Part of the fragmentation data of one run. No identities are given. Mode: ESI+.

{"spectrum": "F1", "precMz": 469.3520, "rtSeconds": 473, "mz": [89.064,95.086,177.172,219.209,466.314,466.546,467.284,467.342,467.536,469.349], "RelativeIntensity": [14,11,15,12,11,12,14,20,18,100]}

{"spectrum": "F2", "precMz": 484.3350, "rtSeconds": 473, "mz": [97.102,115.074,133.085,166.094,173.152,267.268,272.200,301.217,311.293,312.299], "RelativeIntensity": [17,15,20,15,26,21,26,15,100,18]}

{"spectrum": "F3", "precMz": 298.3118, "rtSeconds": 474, "mz": [102.090,116.109,127.113,213.100,256.163,256.261,257.265,263.231,296.305,298.310], "RelativeIntensity": [3,4,3,3,3,70,19,4,3,100]}

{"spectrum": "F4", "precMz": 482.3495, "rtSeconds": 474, "mz": [95.082,121.101,144.078,210.120,219.142,267.265,311.295,463.375,463.403,480.355], "RelativeIntensity": [11,16,11,12,11,11,100,12,22,15]}

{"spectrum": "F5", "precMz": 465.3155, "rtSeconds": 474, "mz": [98.983,133.100,263.273,314.306,405.295,405.327,463.343,463.388,463.477,465.318], "RelativeIntensity": [24,14,17,10,10,11,10,18,10,100]}

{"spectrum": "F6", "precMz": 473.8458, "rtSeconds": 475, "mz": [89.062,95.088,117.089,133.084,177.112,233.174,267.267,311.293,312.295,471.333], "RelativeIntensity": [13,14,27,51,22,18,11,100,36,28]}

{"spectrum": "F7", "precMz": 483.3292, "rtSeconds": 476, "mz": [115.071,133.084,155.097,173.156,304.331,311.284,347.290,430.007,481.352,483.333], "RelativeIntensity": [7,11,7,14,9,8,7,7,10,100]}

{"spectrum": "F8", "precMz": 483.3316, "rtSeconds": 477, "mz": [88.046,215.182,228.230,231.195,233.177,350.208,481.272,481.350,481.382,483.332], "RelativeIntensity": [5,5,3,4,4,4,5,4,3,100]}

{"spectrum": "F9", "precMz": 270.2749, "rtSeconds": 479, "mz": [111.118,140.107,162.147,270.277], "RelativeIntensity": [5,6,6,100]}

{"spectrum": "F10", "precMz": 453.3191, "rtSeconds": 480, "mz": [98.983,111.114,168.101,187.147,280.292,329.238,336.199,379.170,390.937,453.316], "RelativeIntensity": [12,4,4,3,3,4,5,4,4,100]}

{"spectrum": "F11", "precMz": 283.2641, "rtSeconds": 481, "mz": [95.085,125.092,125.137,133.090,135.122,149.131,218.870,262.914,264.270,283.267], "RelativeIntensity": [17,8,8,8,8,9,9,9,12,100]}

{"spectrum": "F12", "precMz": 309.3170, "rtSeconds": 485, "mz": [85.094,95.086,98.070,111.116,133.099,149.130,161.103,162.128,238.930,309.315], "RelativeIntensity": [18,16,31,19,17,19,23,18,23,100]}

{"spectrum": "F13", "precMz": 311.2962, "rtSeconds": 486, "mz": [95.087,117.090,137.133,139.101,199.031,239.236,244.855,270.289,309.312,311.295], "RelativeIntensity": [3,1,1,2,1,1,2,3,8,100]}

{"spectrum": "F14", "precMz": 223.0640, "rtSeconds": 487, "mz": [106.062,118.039,145.051,155.976,156.977,191.002,205.196,207.030,209.009,223.062], "RelativeIntensity": [17,18,17,19,17,44,33,38,28,100]}

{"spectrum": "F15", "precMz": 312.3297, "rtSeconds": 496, "mz": [89.060,135.115,143.104,177.157,228.155,269.208,278.218,295.305,310.323,312.328], "RelativeIntensity": [6,5,9,7,10,8,6,6,19,100]}

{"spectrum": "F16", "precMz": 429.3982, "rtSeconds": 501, "mz": [90.979,109.101,110.105,127.111,267.270,393.379,411.381,427.307], "RelativeIntensity": [4,100,9,13,7,13,8,13]}

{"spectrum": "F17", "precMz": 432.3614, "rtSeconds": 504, "mz": [98.985,151.076,152.080,164.083,189.089,191.108,192.113,203.110,414.344,432.357], "RelativeIntensity": [90,21,15,30,20,100,17,10,17,51]}

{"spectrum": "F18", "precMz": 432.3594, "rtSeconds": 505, "mz": [98.984,151.076,152.084,164.082,189.091,191.106,192.111,203.107,414.346,432.358], "RelativeIntensity": [48,11,17,20,9,100,12,6,9,79]}

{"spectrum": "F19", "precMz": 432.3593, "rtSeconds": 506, "mz": [98.983,135.081,151.077,152.085,164.084,165.088,189.092,191.106,192.110,432.358], "RelativeIntensity": [69,6,10,8,27,8,7,100,10,63]}

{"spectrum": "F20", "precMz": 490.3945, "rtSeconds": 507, "mz": [189.094,203.107,204.109,205.109,217.117,311.294,312.301,426.340,444.356,471.376], "RelativeIntensity": [12,24,14,12,14,100,19,21,31,12]}

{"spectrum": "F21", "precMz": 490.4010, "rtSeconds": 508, "mz": [176.084,189.089,203.108,204.117,311.294,312.300,426.349,427.354,444.358,445.365], "RelativeIntensity": [30,36,44,20,100,49,92,30,62,24]}

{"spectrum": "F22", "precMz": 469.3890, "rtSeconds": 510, "mz": [81.070,98.987,263.254,331.216,425.367,466.545,467.190,467.335,467.542,469.385], "RelativeIntensity": [8,6,7,6,5,16,5,79,7,100]}

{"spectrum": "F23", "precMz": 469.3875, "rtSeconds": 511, "mz": [85.100,171.215,323.375,344.956,420.409,466.535,467.263,467.342,467.532,469.385], "RelativeIntensity": [3,3,3,2,3,5,4,6,4,100]}

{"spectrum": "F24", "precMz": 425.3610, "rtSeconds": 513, "mz": [140.153,173.130,200.070,217.162,231.116,242.159,283.151,313.989,314.033,425.359], "RelativeIntensity": [4,7,4,3,4,4,3,4,4,100]}

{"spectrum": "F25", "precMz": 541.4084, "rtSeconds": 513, "mz": [87.044,175.138,177.111,215.132,282.281,283.282,284.284,291.160,457.270,541.406], "RelativeIntensity": [8,9,10,7,13,14,11,6,6,100]}

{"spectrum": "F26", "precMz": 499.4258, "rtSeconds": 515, "mz": [83.091,132.076,142.066,160.077,161.084,177.102,201.165,279.186,497.381,499.429], "RelativeIntensity": [9,7,15,100,17,10,7,7,54,69]}

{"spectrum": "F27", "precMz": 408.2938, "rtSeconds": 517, "mz": [95.088,98.986,116.997,123.120,126.036,277.222,310.182,365.141,405.320,408.292], "RelativeIntensity": [7,75,7,6,36,6,7,7,9,100]}

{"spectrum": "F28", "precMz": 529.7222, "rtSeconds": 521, "mz": [79.064,99.080,115.072,117.090,137.104,175.135,233.175,333.150,339.325,362.186], "RelativeIntensity": [12,15,18,100,23,48,37,12,37,11]}

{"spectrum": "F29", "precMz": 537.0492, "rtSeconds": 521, "mz": [108.086,117.090,146.115,165.095,233.175,281.288,282.280,299.305,371.101,371.252], "RelativeIntensity": [25,69,21,18,23,17,100,17,18,25]}

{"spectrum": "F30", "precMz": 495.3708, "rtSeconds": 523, "mz": [98.983,107.088,151.076,156.993,161.133,363.322,433.348,435.357,493.387,495.373], "RelativeIntensity": [100,10,9,15,9,12,9,22,11,25]}

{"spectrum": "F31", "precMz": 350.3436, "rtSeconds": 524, "mz": [127.072,149.130,335.287,350.346], "RelativeIntensity": [5,5,8,100]}

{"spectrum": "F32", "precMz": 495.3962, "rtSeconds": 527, "mz": [98.985,116.995,121.099,267.172,285.178,435.359,437.362,457.337,493.545], "RelativeIntensity": [100,8,4,26,8,24,6,13,4]}

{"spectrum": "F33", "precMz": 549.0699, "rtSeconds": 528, "mz": [115.074,117.090,118.093,137.108,146.110,166.093,175.134,233.172,291.215,547.392], "RelativeIntensity": [14,100,10,9,8,11,45,31,13,18]}

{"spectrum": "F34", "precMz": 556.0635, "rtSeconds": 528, "mz": [79.065,81.032,117.091,124.085,128.078,175.132,186.123,204.149,233.171,244.166], "RelativeIntensity": [15,35,45,100,14,38,16,21,29,14]}

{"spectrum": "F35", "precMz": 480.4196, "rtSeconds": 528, "mz": [87.045,98.984,100.989,116.990,188.175,205.199,267.171,268.178,435.358,436.368], "RelativeIntensity": [5,100,11,5,5,6,13,5,8,9]}

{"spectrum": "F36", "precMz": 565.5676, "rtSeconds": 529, "mz": [117.089,175.130,282.279,283.278,299.303,310.312,311.314,327.339,563.326,565.563], "RelativeIntensity": [21,12,63,16,28,73,24,15,12,100]}

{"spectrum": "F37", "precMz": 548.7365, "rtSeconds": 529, "mz": [115.074,117.090,146.114,159.130,165.087,166.126,175.133,204.154,233.183,509.005], "RelativeIntensity": [10,100,24,14,11,14,100,17,15,10]}

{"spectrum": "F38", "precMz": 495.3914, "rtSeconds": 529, "mz": [98.983,116.996,267.173,435.360,436.365,457.344], "RelativeIntensity": [100,8,24,20,5,5]}

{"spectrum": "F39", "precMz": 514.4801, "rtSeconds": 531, "mz": [84.043,98.986,117.067,136.115,176.962,207.107,242.256,267.173,435.355,496.476], "RelativeIntensity": [20,100,10,12,9,10,9,19,26,19]}

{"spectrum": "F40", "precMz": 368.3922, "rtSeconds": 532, "mz": [89.062,139.034,226.052,228.225,242.253,285.009,302.831,349.322,351.211,368.391], "RelativeIntensity": [9,8,8,8,9,7,8,14,11,100]}

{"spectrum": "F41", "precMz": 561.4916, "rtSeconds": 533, "mz": [124.088,165.089,186.121,279.232,281.298,282.279,299.300,310.311,327.336,559.385], "RelativeIntensity": [31,11,9,27,15,100,9,92,20,20]}

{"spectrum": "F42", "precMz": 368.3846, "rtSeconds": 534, "mz": [117.090,166.161,183.182,185.009,200.205,225.071,349.325,366.329,366.371,368.390], "RelativeIntensity": [12,10,13,9,12,8,14,10,23,100]}

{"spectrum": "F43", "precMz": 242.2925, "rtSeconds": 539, "mz": [85.101,96.083,112.079,128.075,129.064,142.153], "RelativeIntensity": [100,12,16,20,13,18]}

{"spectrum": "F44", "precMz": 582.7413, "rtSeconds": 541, "mz": [81.032,87.043,117.092,175.133,186.123,282.279,310.308,324.289,558.017,579.541], "RelativeIntensity": [40,41,100,83,49,83,31,82,60,79]}

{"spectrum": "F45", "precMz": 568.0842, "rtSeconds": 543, "mz": [281.296,282.279,283.281,299.305,309.325,310.311,311.314,327.339,565.568,566.572], "RelativeIntensity": [19,100,21,17,18,93,28,18,73,33]}

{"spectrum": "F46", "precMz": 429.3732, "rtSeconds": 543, "mz": [83.086,149.097,165.089,175.111,191.110,216.120,231.142,427.305,427.353,429.370], "RelativeIntensity": [14,9,100,15,15,9,10,39,21,70]}

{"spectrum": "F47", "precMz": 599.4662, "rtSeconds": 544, "mz": [81.031,87.043,117.090,165.089,316.196,317.209,318.213,357.368,597.453,599.460], "RelativeIntensity": [10,20,14,9,8,46,23,9,49,100]}

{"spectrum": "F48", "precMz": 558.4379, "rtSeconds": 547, "mz": [124.086,125.085,165.089,262.253,264.266,277.219,367.365,542.483,555.435,556.442], "RelativeIntensity": [100,17,25,18,20,15,20,22,16,24]}

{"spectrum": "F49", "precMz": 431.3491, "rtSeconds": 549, "mz": [98.985,116.994,165.091,167.069,429.294,429.372,431.353], "RelativeIntensity": [100,5,12,5,4,17,18]}

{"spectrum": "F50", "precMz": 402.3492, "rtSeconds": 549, "mz": [136.054,137.062,138.065,150.066,163.076,164.077,175.154,177.090,400.373,402.349], "RelativeIntensity": [10,12,7,7,3,3,3,22,6,100]}

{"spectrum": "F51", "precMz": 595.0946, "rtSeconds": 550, "mz": [87.042,117.091,175.129,215.146,233.176,244.166,310.304,317.206,593.444,593.593], "RelativeIntensity": [18,100,66,33,24,21,24,21,17,22]}

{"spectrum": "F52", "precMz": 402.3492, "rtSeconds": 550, "mz": [121.062,136.053,137.060,138.067,150.067,177.092,191.105,400.251,400.368,402.349], "RelativeIntensity": [5,10,20,6,4,21,4,3,5,100]}

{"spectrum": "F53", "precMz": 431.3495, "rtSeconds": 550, "mz": [98.984,116.995,151.075,165.056,165.091,167.070,177.090,207.101,429.378,431.351], "RelativeIntensity": [100,5,4,5,25,13,5,5,13,33]}

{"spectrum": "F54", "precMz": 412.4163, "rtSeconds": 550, "mz": [77.005,85.093,95.083,129.057,175.119,191.103,366.371,367.205,410.356,412.419], "RelativeIntensity": [11,16,11,13,12,12,12,10,25,100]}

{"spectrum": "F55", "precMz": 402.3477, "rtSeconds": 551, "mz": [131.087,136.052,137.061,138.070,177.091,206.131,382.710,383.231,400.311,402.351], "RelativeIntensity": [5,9,30,6,28,8,6,7,10,100]}

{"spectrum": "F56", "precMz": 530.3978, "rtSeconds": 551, "mz": [101.071,102.130,164.084,165.090,198.907,218.151,430.381,431.387,528.394,530.401], "RelativeIntensity": [10,5,15,27,6,5,100,32,7,9]}

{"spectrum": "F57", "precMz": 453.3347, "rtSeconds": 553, "mz": [98.983,123.119,179.140,187.036,188.039,205.045,267.167,284.213,451.396,453.333], "RelativeIntensity": [18,3,4,54,6,8,3,3,5,100]}

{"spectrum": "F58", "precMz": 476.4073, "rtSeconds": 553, "mz": [98.984,99.116,116.991,167.068,189.093,267.170,268.173,431.347,432.355,435.363], "RelativeIntensity": [100,5,5,6,6,17,5,30,15,26]}

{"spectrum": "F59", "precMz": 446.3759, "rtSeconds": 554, "mz": [165.089,175.077,176.084,189.092,203.106,204.113,217.122,428.365,429.368,446.376], "RelativeIntensity": [14,15,17,11,26,13,22,100,32,58]}

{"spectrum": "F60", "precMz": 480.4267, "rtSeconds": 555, "mz": [98.985,116.996,175.124,220.139,267.162,268.190,433.359,435.354,437.371,477.437], "RelativeIntensity": [100,10,7,7,8,7,9,15,10,9]}

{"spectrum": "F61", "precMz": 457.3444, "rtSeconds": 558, "mz": [125.900,165.090,188.041,199.150,229.045,239.109,402.274,437.352,454.353,457.341], "RelativeIntensity": [6,5,15,5,5,4,5,6,7,100]}

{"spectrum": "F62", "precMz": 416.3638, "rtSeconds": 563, "mz": [119.087,150.067,151.076,152.079,161.048,163.078,165.086,191.108,205.117,416.365], "RelativeIntensity": [10,11,100,18,5,7,7,28,5,96]}

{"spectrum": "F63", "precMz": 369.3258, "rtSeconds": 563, "mz": [159.113,184.169,186.111,187.125,199.117,282.320,354.255,355.077,367.333,369.329], "RelativeIntensity": [6,6,12,32,9,6,7,6,26,100]}

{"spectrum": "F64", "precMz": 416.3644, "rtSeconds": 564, "mz": [119.086,122.072,150.068,151.075,152.078,177.092,191.105,205.124,416.364], "RelativeIntensity": [3,4,20,70,3,11,19,6,100]}

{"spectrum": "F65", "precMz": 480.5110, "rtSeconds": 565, "mz": [88.049,98.984,134.026,141.154,151.074,267.172,283.172,435.362,436.358,480.510], "RelativeIntensity": [7,40,5,6,6,17,8,6,9,100]}

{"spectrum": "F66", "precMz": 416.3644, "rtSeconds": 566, "mz": [123.079,150.066,151.075,152.080,164.084,191.105,192.112,205.121,416.365], "RelativeIntensity": [4,12,67,7,3,14,4,6,100]}

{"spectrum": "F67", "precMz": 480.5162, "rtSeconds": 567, "mz": [98.985,100.991,124.940,146.113,206.119,228.228,256.258,267.177,435.363,480.515], "RelativeIntensity": [57,6,7,7,8,9,8,7,7,100]}

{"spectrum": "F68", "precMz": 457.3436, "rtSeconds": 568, "mz": [98.985,135.083,149.043,161.041,230.158,315.179,328.305,441.334,455.359,457.339], "RelativeIntensity": [5,4,6,5,4,5,4,4,6,100]}

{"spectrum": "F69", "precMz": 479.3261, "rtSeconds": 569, "mz": [98.984,116.996,124.942,267.176,311.137,312.143,431.353,435.353,436.369,479.324], "RelativeIntensity": [100,15,8,9,7,7,5,16,6,49]}

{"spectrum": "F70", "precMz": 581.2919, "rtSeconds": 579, "mz": [200.118,264.936,268.987,299.202,301.211,452.364,453.372,533.521,579.578,581.283], "RelativeIntensity": [9,9,8,20,9,100,51,8,15,30]}

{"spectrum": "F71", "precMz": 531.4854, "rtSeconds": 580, "mz": [133.084,172.086,198.916,219.066,261.130,501.266,517.319,529.263,529.357,531.491], "RelativeIntensity": [9,6,6,5,5,5,5,6,5,100]}

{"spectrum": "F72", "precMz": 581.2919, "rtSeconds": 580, "mz": [159.126,165.099,186.061,258.157,299.201,452.364,453.365,454.373,558.016,578.476], "RelativeIntensity": [5,8,4,4,13,100,37,6,6,5]}

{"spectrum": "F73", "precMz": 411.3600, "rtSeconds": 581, "mz": [83.080,95.083,97.066,98.069,163.149,178.174,284.299,316.747,349.229,411.362], "RelativeIntensity": [10,7,12,7,7,9,8,8,7,100]}

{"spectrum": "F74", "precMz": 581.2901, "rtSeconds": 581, "mz": [186.063,245.227,265.261,281.165,282.277,452.261,452.367,453.365,518.437,581.289], "RelativeIntensity": [5,6,6,5,8,6,100,34,5,12]}

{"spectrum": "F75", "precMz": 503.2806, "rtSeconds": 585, "mz": [241.100,335.185,399.245,437.245,447.271,457.280,458.271,501.322,501.371,503.284], "RelativeIntensity": [5,6,6,4,5,7,9,6,11,100]}

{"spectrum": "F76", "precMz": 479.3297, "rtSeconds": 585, "mz": [98.984,116.994,124.935,131.094,205.089,311.136,431.338,435.361,436.367,479.325], "RelativeIntensity": [61,8,13,6,8,14,7,8,7,100]}

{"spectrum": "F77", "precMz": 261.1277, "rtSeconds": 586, "mz": [90.970,95.083,175.119], "RelativeIntensity": [100,50,52]}

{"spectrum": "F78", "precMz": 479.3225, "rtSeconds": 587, "mz": [98.985,124.937,165.056,197.182,267.168,311.136,435.353,465.376,477.432,479.323], "RelativeIntensity": [55,15,7,5,13,11,6,8,6,100]}

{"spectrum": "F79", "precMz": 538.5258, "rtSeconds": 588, "mz": [252.266,253.276,256.265,264.270,265.271,282.279,283.290,333.251,479.325,520.504], "RelativeIntensity": [11,11,16,63,21,100,23,11,52,30]}

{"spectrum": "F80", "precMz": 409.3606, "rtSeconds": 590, "mz": [131.062,170.096,172.100,173.106,184.091,187.124,188.126,223.106,319.036,409.357], "RelativeIntensity": [12,9,11,14,12,28,16,13,8,100]}

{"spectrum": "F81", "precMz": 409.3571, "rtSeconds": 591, "mz": [97.066,145.108,172.101,173.102,187.129,199.121,200.131,205.201,390.392,409.358], "RelativeIntensity": [12,7,20,12,13,8,7,6,7,100]}

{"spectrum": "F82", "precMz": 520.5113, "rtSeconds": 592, "mz": [116.994,124.938,264.269,265.273,282.284,479.328,517.337,517.449,518.335,520.510], "RelativeIntensity": [9,21,100,18,22,22,20,9,15,47]}

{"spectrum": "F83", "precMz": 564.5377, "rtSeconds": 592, "mz": [243.211,263.238,264.269,265.272,279.229,282.276,546.525,547.519,561.327,562.327], "RelativeIntensity": [14,19,100,14,15,34,51,16,65,41]}

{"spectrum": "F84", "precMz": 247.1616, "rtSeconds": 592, "mz": [124.086,125.089,148.088,165.104,206.146], "RelativeIntensity": [100,31,12,6,6]}

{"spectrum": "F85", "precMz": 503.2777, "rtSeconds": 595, "mz": [179.149,207.214,239.047,249.222,399.227,443.835,457.276,500.488,501.341,503.283], "RelativeIntensity": [16,5,5,6,5,5,23,5,6,100]}

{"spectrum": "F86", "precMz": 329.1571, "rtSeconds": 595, "mz": [90.980,104.930,105.047,158.960,165.128,207.126,242.023,283.148,327.382,329.158], "RelativeIntensity": [11,15,9,7,7,8,14,8,27,100]}

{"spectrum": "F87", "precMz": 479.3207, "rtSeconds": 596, "mz": [96.089,98.984,124.938,267.174,305.149,311.147,419.248,430.793,477.418,479.324], "RelativeIntensity": [8,19,26,28,8,9,9,9,11,100]}

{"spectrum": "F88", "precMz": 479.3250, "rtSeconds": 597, "mz": [98.985,100.989,124.935,167.065,170.957,227.197,267.171,291.869,431.360,479.325], "RelativeIntensity": [33,7,5,5,4,5,7,6,5,100]}

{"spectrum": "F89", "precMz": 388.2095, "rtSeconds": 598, "mz": [89.055,107.965,173.094,248.982,288.148,341.194,371.186,385.104,386.256,386.338], "RelativeIntensity": [18,20,22,24,25,100,20,23,72,19]}

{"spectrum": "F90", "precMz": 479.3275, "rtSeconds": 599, "mz": [79.053,98.986,100.991,167.074,311.135,431.351,435.356,436.363,477.415,479.322], "RelativeIntensity": [4,15,5,6,10,5,6,7,5,100]}

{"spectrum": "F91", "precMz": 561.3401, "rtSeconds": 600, "mz": [87.043,165.092,264.269,282.280,515.309,515.341,516.332,546.524,559.382,559.512], "RelativeIntensity": [14,16,59,23,11,14,14,35,100,18]}

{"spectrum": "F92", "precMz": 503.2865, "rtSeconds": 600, "mz": [161.131,165.090,168.076,209.123,246.210,336.988,457.272,494.101,501.348,503.285], "RelativeIntensity": [6,8,6,6,6,6,13,6,20,100]}

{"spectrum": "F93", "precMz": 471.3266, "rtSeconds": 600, "mz": [84.080,98.987,172.112,187.035,193.183,356.751,405.970,456.292,469.452,471.330], "RelativeIntensity": [5,5,6,9,7,5,5,7,7,100]}

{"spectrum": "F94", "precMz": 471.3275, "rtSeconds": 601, "mz": [122.067,133.982,177.106,236.955,410.378,441.178,468.373,468.455,469.211,471.328], "RelativeIntensity": [9,9,7,8,9,7,10,10,10,100]}

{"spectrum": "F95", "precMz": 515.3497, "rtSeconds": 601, "mz": [97.017,121.061,131.070,174.081,256.261,285.198,427.266,512.509,513.362,515.357], "RelativeIntensity": [5,5,6,5,6,7,8,9,7,100]}

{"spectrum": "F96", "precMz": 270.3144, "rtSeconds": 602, "mz": [83.084,86.105,95.083,109.099,151.038,173.119,230.145,251.197,270.318], "RelativeIntensity": [6,6,6,9,8,6,7,9,100]}

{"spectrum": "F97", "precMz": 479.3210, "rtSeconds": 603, "mz": [98.984,124.936,151.074,267.176,311.136,312.144,431.349,435.358,477.273,479.324], "RelativeIntensity": [26,8,4,7,6,5,5,8,5,100]}

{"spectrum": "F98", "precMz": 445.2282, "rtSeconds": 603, "mz": [177.049,177.163,277.919,315.223,399.249,399.327,400.235,417.374,443.295,443.338], "RelativeIntensity": [15,9,12,9,38,9,18,11,11,100]}

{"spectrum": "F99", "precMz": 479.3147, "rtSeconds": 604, "mz": [98.987,267.172,311.130,364.177,367.342,372.699,431.343,435.351,476.686,477.356], "RelativeIntensity": [75,54,100,27,27,37,59,51,45,34]}

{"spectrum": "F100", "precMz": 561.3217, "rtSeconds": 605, "mz": [124.089,149.134,203.129,229.048,264.273,282.280,515.313,559.380,559.519,561.327], "RelativeIntensity": [7,8,6,7,8,16,11,100,28,66]}

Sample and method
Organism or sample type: Homo sapiens
Mass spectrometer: maXis
Preparation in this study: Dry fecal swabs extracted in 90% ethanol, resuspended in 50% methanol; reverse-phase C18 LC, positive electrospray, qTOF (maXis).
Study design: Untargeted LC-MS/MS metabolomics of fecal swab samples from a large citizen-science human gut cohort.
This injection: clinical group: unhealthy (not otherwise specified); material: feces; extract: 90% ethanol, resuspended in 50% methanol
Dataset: AmericanGut3K dataset
Accession: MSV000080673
